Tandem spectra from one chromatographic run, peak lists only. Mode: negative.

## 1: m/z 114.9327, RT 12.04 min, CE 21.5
68.9942 35
69.9358 6
97.9297 9
99.9243 69
114.9325 100

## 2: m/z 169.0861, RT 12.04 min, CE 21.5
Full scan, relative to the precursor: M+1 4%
70.9213 43
71.0488 8
71.9333 6
83.0308 6
89.9079 9
93.0183 7
94.8609 7
125.0959 100
169.0858 48

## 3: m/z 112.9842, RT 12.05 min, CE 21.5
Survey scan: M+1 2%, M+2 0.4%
68.9942 100
112.9842 10

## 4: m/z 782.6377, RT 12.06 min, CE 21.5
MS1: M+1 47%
722.6167 100

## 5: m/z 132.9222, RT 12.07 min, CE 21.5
100.9322 6
115.9193 100
116.9195 5
132.9221 16

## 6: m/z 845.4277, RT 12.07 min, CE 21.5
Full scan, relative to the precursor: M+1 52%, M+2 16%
93.9393 6
104.9941 2
172.9527 3
178.0733 2
209.1627 3
252.9202 3
551.1636 2
641.3417 2
754.3878 7
827.4128 11
845.4266 100

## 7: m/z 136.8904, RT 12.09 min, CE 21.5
93.0331 10
93.0442 6
136.8904 100

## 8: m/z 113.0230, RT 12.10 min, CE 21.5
68.9942 100

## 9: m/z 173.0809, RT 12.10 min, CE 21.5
59.0123 10
111.0802 49
173.0811 100

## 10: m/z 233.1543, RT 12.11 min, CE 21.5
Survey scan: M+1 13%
52.5242 2
67.8718 2
71.2330 6
71.2370 3
128.6286 2
168.5008 2
233.1543 100

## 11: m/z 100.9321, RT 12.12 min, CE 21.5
57.0048 2
69.0351 75
77.9887 2
100.9322 100

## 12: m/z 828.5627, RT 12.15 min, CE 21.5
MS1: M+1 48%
70.0694 1
92.0591 1
92.0655 6
112.9844 2
125.1061 1
143.0910 1
147.9896 1
241.0117 4
241.2153 2
279.2321 1
288.2925 2
377.2103 4
539.2640 4
586.3403 1
594.9165 1
697.6583 1
768.5425 2
828.5626 100

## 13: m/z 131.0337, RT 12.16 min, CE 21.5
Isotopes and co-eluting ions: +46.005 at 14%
85.0645 53
87.0435 88
99.9242 35
113.9248 100
131.0339 58

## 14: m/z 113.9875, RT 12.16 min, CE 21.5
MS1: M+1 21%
68.9943 100
69.0771 17
69.0824 19
69.9976 76
70.9417 30
97.9300 9
113.9872 19

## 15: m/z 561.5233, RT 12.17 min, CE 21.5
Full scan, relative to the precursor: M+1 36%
83.9972 16
84.0282 19
99.9411 20
178.8340 20
206.7809 17
226.8227 24
394.2336 18
441.1584 24
495.0297 17
515.5156 100

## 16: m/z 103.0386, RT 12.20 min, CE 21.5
50.0489 17
57.0331 100
59.0487 33
94.9937 15
103.0387 32

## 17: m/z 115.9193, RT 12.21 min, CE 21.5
99.9243 11
115.9193 100

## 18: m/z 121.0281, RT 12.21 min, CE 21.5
50.3237 5
51.6797 4
56.1335 4
57.5160 5
63.3796 4
68.6936 5
70.9464 24
106.6667 5
121.0281 100

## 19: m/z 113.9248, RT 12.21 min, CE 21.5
68.9942 100
69.9976 93
97.9300 13
113.9249 98

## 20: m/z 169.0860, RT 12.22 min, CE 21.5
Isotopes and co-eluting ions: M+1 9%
70.9196 31
101.9530 7
125.0958 100
169.0858 35

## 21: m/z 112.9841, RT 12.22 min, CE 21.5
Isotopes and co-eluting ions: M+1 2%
68.9942 100
112.9841 10

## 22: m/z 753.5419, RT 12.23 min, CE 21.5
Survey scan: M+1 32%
74.0583 10
152.9944 9
241.2172 20
251.2379 7
261.7706 8
265.7793 7
279.2330 9
288.2928 17
377.2097 72
395.2191 17
424.2853 13
445.2509 8
553.7772 7
666.5101 100
753.5464 41

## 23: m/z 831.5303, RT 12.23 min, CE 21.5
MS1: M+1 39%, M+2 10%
58.3629 2
70.6332 3
71.2366 11
92.3942 6
133.2865 3
157.7360 3
238.1133 3
602.8049 3
831.5303 100

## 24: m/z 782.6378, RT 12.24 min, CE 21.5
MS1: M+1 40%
722.6169 100

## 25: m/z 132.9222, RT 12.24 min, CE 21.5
100.9320 5
115.9193 100
116.9194 4
132.9220 21

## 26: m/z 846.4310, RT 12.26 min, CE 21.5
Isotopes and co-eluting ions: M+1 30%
63.8896 2
70.9271 11
70.9313 5
93.8582 3
94.0503 6
114.9220 2
126.8972 2
254.9286 3
456.3512 3
475.2891 3
561.3042 3
580.5812 3
666.8745 3
755.3937 7
828.4235 13
846.4286 100

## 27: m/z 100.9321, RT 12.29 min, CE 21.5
69.0353 53
100.9321 100

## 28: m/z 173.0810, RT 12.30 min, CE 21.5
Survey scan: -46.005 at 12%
59.0122 9
80.0058 8
111.0802 49
115.8929 8
116.9270 10
173.0809 100

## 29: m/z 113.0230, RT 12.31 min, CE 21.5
68.9942 100

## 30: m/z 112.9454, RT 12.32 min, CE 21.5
68.9942 100

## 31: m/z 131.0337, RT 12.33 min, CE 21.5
73.0495 21
85.0642 43
87.0436 92
92.0303 20
99.9244 53
113.9249 100
131.0338 30

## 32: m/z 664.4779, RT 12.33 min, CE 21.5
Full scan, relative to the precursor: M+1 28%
68.9942 12
69.9945 2
112.9842 100
152.0016 3
174.7893 2
358.9531 2
381.0184 3
407.7365 3
619.6320 3

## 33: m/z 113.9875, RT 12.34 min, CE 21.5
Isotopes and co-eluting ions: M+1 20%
68.9942 100
69.9976 88
70.0806 3
95.0839 3
97.8880 3
97.9296 10
106.9998 4
113.9877 12

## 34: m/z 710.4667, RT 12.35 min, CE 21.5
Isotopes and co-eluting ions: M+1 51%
100.9321 19
115.9193 41
158.9743 100
399.6530 3
536.8077 3

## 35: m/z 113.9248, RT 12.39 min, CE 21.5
68.9942 100
69.9976 70
70.9246 22
84.9722 3
97.9298 6
113.9248 54

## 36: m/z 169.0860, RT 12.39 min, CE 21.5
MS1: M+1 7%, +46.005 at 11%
70.8176 18
70.8218 24
100.2626 6
111.6181 7
125.0592 9
125.0958 100
169.0863 36

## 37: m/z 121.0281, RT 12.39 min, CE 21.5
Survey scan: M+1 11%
56.2032 4
58.1557 4
58.8549 4
61.4868 5
65.5441 4
97.2647 10
97.2706 7
121.0281 100

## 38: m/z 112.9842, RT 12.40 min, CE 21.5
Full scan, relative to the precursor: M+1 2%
68.9942 100
112.9842 11

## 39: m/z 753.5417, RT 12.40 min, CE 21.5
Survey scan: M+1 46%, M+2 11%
69.0356 14
69.0398 13
74.0586 6
78.9574 6
152.9945 7
241.2170 18
288.2926 9
377.2101 52
395.2198 16
424.2854 15
666.5095 100
753.5411 32

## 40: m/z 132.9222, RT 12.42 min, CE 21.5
100.9321 6
115.9193 100
116.9192 3
132.9221 20

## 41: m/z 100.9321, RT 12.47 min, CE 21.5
60.0802 1
70.9278 9
72.9403 2
100.9321 100

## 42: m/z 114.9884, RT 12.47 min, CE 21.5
51.0190 6
68.9941 51
70.9903 7
99.9242 100

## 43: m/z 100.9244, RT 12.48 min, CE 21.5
70.9621 11
70.9665 12
100.9245 100

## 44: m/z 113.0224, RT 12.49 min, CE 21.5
68.9942 100

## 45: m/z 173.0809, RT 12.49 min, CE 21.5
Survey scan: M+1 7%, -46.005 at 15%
99.9243 13
111.0801 72
115.9195 17
116.9275 13
173.0809 100

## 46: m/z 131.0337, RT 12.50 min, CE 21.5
55.9307 18
85.0642 45
87.0436 65
113.9250 100
131.0336 51

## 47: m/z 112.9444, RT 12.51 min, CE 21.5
68.9942 100

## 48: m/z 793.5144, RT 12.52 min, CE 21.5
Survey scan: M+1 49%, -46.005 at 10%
120.9789 3
274.8882 3
274.9347 3
341.0255 3
362.7231 4
388.3470 4
405.1051 4
793.5143 100

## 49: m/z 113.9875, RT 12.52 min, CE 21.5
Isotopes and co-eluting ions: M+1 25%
68.9942 100
69.9975 90
97.9298 9
113.9874 18

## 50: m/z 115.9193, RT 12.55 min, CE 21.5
99.9243 10
115.9193 100

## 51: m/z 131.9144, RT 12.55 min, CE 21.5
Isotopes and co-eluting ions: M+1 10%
71.0844 6
71.0884 15
99.9243 11
100.9321 6
115.9192 100

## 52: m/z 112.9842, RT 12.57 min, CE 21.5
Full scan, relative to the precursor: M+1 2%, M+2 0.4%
68.9942 100
112.9842 10

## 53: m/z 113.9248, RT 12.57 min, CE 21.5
53.9678 2
57.0330 3
68.9942 100
69.9976 86
97.9297 6
107.1065 3
113.9248 70

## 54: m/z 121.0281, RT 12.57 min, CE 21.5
59.0075 3
70.9231 15
70.9273 5
86.9917 3
121.0281 100

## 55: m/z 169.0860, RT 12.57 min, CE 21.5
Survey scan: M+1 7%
70.0211 5
95.9694 5
97.0645 6
125.0958 100
169.0860 31

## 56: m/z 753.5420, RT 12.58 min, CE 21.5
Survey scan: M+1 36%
74.0583 4
78.9576 5
124.9140 3
152.9942 10
241.2176 18
288.2918 10
377.2094 54
389.7926 4
395.2204 17
424.2875 17
666.5101 100
753.5411 33

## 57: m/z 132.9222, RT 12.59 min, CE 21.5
100.9322 6
115.9193 100
116.9194 4
132.9221 19

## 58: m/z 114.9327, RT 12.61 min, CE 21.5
68.9942 47
69.9975 5
70.9258 21
99.9243 67
114.9326 100

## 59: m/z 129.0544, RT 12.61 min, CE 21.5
51.7124 41
63.3983 42
64.1037 46
79.5406 43
97.2632 54
97.2684 100
99.9243 54
107.4504 45

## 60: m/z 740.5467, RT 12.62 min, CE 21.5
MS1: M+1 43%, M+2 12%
152.9948 5
171.0053 1
241.2170 22
288.2926 56
377.2113 4
451.2469 3
469.2567 3
498.3229 1
740.5468 100

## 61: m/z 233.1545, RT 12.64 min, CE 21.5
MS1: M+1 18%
59.9564 1
83.0488 2
188.9422 2
233.1543 100

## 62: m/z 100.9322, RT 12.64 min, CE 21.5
70.6093 3
70.6135 6
90.8458 1
100.9321 100

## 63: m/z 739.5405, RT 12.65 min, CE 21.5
70.9277 18
89.0839 3
92.8823 3
119.8776 3
146.0281 3
152.9939 5
241.2168 27
279.2326 26
280.2373 15
287.2866 50
288.2937 8
377.2080 4
398.9638 3
469.2572 4
673.8226 3
739.5388 100

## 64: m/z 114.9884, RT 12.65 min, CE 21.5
58.0843 4
59.9312 5
68.9942 63
97.9298 16
99.9243 100
114.9885 9

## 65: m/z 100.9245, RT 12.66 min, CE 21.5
68.1590 3
97.2671 9
100.9245 100

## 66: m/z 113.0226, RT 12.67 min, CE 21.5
68.9942 100

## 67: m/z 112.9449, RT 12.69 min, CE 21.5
68.9942 100

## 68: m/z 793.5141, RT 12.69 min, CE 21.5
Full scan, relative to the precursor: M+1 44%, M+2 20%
229.0823 2
240.9948 2
305.7925 2
365.7563 2
441.4969 2
499.0349 2
793.5144 100

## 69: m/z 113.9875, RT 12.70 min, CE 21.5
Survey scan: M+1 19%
59.0486 3
68.9942 100
69.9976 83
97.9297 9
101.0085 2
113.9873 21

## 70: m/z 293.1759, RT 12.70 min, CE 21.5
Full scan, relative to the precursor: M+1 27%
221.1531 51
224.9622 10
236.1049 100
260.8767 17
293.1779 86

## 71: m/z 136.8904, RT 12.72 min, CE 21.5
53.9617 5
54.0088 5
83.9630 5
90.9252 5
93.0330 12
93.0444 7
136.8905 100

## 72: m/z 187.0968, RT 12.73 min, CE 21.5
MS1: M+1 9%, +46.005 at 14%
99.9239 4
103.0164 4
113.9245 5
125.0958 48
142.8969 11
142.9277 3
143.8975 17
158.8916 22
159.8931 23
169.0855 3
187.0968 100

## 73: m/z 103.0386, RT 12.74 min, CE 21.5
57.0330 100
100.9241 33
103.0384 44

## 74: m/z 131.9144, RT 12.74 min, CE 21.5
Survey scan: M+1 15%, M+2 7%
55.0130 3
96.0254 2
99.9242 10
100.9321 5
115.9193 100

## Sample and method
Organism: Solanum lycopersicum
Acquired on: Thermo Q Exactive Plus Orbitrap
Preparation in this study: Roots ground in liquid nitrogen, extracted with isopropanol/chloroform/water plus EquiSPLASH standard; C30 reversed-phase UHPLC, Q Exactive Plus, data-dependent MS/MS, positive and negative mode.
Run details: extract: isopropanol/chloroform/methanol lipid extraction; treatment: control (no waterlogging); method: C30 reversed phase, negative mode; material: roots; strain: Moneymaker
Dataset: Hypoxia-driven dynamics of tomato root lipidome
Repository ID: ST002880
